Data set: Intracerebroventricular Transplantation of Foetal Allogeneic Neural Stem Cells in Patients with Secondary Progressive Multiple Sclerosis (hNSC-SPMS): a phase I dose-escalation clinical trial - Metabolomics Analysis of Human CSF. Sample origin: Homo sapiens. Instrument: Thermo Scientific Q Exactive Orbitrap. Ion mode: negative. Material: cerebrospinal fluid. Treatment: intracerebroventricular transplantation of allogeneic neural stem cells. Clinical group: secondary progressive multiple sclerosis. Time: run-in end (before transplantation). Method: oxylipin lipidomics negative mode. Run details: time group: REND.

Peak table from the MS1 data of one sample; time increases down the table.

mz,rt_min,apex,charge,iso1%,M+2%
223.3754,6.69,2.4e4,-,-,-
242.0933,6.69,2.4e4,-,-,-
148.0585,6.69,2.4e4,-,-,-
160.0699,6.70,2.7e4,-,-,-
189.0851,6.70,2.1e4,-,-,-
162.0187,6.70,2.5e4,-,-,-
231.1135,6.70,2.2e4,-,-,-
226.1192,6.71,2.5e4,-,-,-
258.1247,6.71,2.5e4,-,-,-
215.0821,6.71,2.3e4,-,-,-
223.0729,6.71,2.3e4,-,-,-
248.1038,6.71,2.3e4,-,-,-
225.0885,6.71,2.2e4,-,-,-
218.1044,6.71,2.0e4,-,-,-
193.0723,6.72,2.0e4,-,-,-
161.0538,6.72,2.1e4,-,-,-
160.0390,6.74,2.0e4,-,-,-
278.1510,6.75,2.2e4,-,-,-
120.0078,6.76,2.2e4,-,-,-
213.1239,6.76,2.2e4,-,-,-
198.0414,6.78,2.7e4,-,-,-
145.0585,6.78,2.4e4,-,-,-
205.0612,6.80,2.8e4,-,-,-
511.2335,6.80,2.4e4,-,-,-
166.0692,6.80,2.3e4,-,-,-
287.1514,6.81,2.4e4,-,-,-
191.1010,6.81,2.2e4,-,-,-
189.0851,6.82,2.3e4,-,-,-
214.1084,6.83,2.7e4,-,-,-
316.0744,6.83,2.7e4,-,-,-
263.1401,6.83,2.3e4,-,-,-
248.1040,6.83,2.6e4,-,-,-
214.0616,6.83,2.3e4,-,-,-
189.0410,6.83,2.3e4,-,-,-
114.0740,6.83,2.1e4,-,-,-
220.0723,6.85,2.4e4,-,-,-
233.0927,6.85,2.1e4,-,-,-
224.1035,6.86,2.4e4,-,-,-
119.0431,6.86,2.3e4,-,-,-
256.1300,6.87,2.4e4,-,-,-
213.1239,6.87,2.4e4,-,-,-
197.0573,6.87,2.2e4,-,-,-
235.1447,6.87,2.3e4,-,-,-
240.0635,6.88,4.3e4,-,-,-
202.0729,6.88,2.3e4,-,-,-
215.0821,6.89,2.3e4,-,-,-
114.0740,6.89,2.2e4,-,-,-
126.0184,6.89,2.1e4,-,-,-
245.1404,6.89,2.1e4,-,-,-
159.0403,6.89,3.5e4,-,-,-
115.0136,6.89,2.7e4,-,-,-
112.0754,6.89,2.5e4,-,-,-
272.1505,6.89,2.5e4,-,-,-
141.0546,6.89,2.3e4,-,-,-
274.1563,6.89,2.1e4,-,-,-
278.1510,6.91,2.3e4,-,-,-
146.0461,6.91,2.8e4,-,-,-
215.0569,6.92,2.1e4,-,-,-
179.0355,6.93,2.3e4,-,-,-
186.0301,6.94,2.2e4,-,-,-
202.1078,6.94,2.1e4,-,-,-
191.1009,6.96,2.4e4,-,-,-
168.0433,6.96,2.3e4,-,-,-
202.0728,6.97,2.5e4,-,-,-
